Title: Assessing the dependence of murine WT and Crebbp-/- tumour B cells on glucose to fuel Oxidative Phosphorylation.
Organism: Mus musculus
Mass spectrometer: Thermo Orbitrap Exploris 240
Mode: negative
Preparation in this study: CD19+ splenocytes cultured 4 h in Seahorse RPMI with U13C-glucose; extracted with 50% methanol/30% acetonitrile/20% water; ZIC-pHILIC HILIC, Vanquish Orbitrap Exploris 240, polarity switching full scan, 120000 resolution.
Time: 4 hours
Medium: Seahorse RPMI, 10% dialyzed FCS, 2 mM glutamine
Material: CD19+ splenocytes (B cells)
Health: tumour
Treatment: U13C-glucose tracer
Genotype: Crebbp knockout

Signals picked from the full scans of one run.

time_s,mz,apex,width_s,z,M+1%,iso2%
437,629.234,1.2e5,11,-,-,-
437,135.971,9.6e4,95,-,-,-
437,145.030,8.4e4,14,-,-,-
437,102.038,7.6e4,183,-,-,-
437,334.136,6.4e4,13,-,-,-
437,359.093,4.9e4,10,-,-,-
437,164.035,4.8e4,74,-,-,-
437,424.192,4.7e4,16,-,-,-
437,203.056,4.1e4,86,-,-,-
437,267.000,3.9e4,15,-,-,-
437,158.034,3.8e4,13,-,-,-
437,112.988,3.8e4,36,-,-,-
437,78.919,3.7e4,33,-,-,-
438,185.076,6.7e5,15,-,-,-
438,92.035,5.2e5,19,-,-,-
438,147.030,4.8e5,29,-,-,-
438,74.024,3.7e5,17,-,-,-
438,118.041,2.9e5,19,-,-,-
438,250.064,1.8e5,15,-,-,-
438,166.057,1.1e5,6,-,-,-
438,423.208,1.0e5,17,-,-,-
438,303.123,9.5e4,14,-,-,-
438,475.133,5.9e4,16,-,-,-
438,305.010,5.2e4,15,-,-,-
438,288.054,4.8e4,14,-,-,-
438,377.103,4.3e4,15,-,-,-
438,370.156,4.3e4,10,-,-,-
438,149.055,8.7e4,18,-,-,-
438,366.030,6.3e4,16,-,-,-
438,283.053,5.4e4,12,-,-,-
438,184.073,4.9e4,16,-,-,-
438,383.047,3.6e4,20,-,-,-
439,194.906,5.4e5,4,-,-,-
439,116.929,3.5e5,4,-,-,-
439,165.041,3.4e5,148,1,7,-
439,577.097,1.1e5,8,-,-,-
439,572.080,1.0e5,8,-,-,-
439,272.883,9.0e4,4,-,-,-
439,195.906,8.3e4,4,-,-,-
439,245.043,4.0e4,13,-,-,-
440,106.041,5.8e5,4,-,-,-
440,313.051,3.2e5,6,-,-,-
440,85.030,3.1e5,10,-,-,-
440,375.950,2.3e5,6,1,15,-
440,109.041,2.1e5,4,-,-,-
440,83.025,2.0e5,4,-,-,-
440,316.135,1.9e5,21,-,-,-
440,546.183,1.6e5,6,-,-,-
440,208.017,1.2e5,7,-,-,-
440,136.052,9.5e4,18,-,-,-
440,221.020,8.2e4,6,-,-,-
440,543.161,7.7e4,6,-,-,-
440,403.556,7.2e4,8,-,-,-
440,123.056,4.3e4,17,-,-,-
441,297.973,7.1e5,23,-,-,-
441,482.092,3.2e5,6,-,-,-
441,254.015,1.8e5,27,-,-,-
441,388.068,1.1e5,8,-,-,-
441,299.969,7.7e4,7,-,-,-
441,808.119,7.6e4,7,-,-,-
441,693.180,7.4e4,5,-,-,-
441,298.972,6.9e4,23,-,-,-
441,484.087,4.7e4,17,-,-,-
441,332.073,3.6e4,5,-,-,-
441,189.132,3.6e4,125,-,-,-
442,607.107,2.0e5,16,1,18,-
442,671.198,1.4e5,6,-,-,-
442,165.058,1.1e5,8,-,-,-
442,629.089,6.6e4,6,-,-,-
442,372.119,6.2e4,6,-,-,-
442,754.104,5.3e4,4,-,-,-
442,479.924,5.2e4,15,-,-,-
442,134.047,5.0e4,48,-,-,-
442,419.957,4.1e4,18,-,-,-
443,460.110,1.9e5,15,-,-,-
443,732.122,1.3e5,12,-,-,-
443,543.015,1.1e5,13,-,-,-
443,796.213,8.7e4,14,-,-,-
443,491.046,3.7e4,11,-,-,-
444,585.125,5.2e5,14,1,18,-
444,710.139,3.4e5,11,1,19,23
444,492.042,1.5e5,14,-,-,-
444,286.978,1.1e5,15,-,-,-
444,857.137,1.0e5,11,-,-,-
444,401.946,9.9e4,15,-,-,-
444,396.018,8.8e4,13,-,-,-
444,94.982,4.3e4,29,-,-,-
444,150.112,3.7e4,42,-,-,-
445,646.048,2.7e5,9,-,-,-
445,835.154,2.7e5,9,1,30,25
445,165.058,1.1e5,6,-,-,-
445,668.031,7.1e4,10,-,-,-
445,536.997,4.8e4,10,-,-,-
445,312.095,3.8e4,15,-,-,-
446,73.030,5.2e5,117,-,-,-
446,521.033,4.7e5,11,1,11,17
446,79.957,3.1e5,14,-,-,-
446,771.063,2.4e5,9,1,23,31
446,374.037,1.1e5,9,-,-,-
446,378.149,1.0e5,12,-,-,-
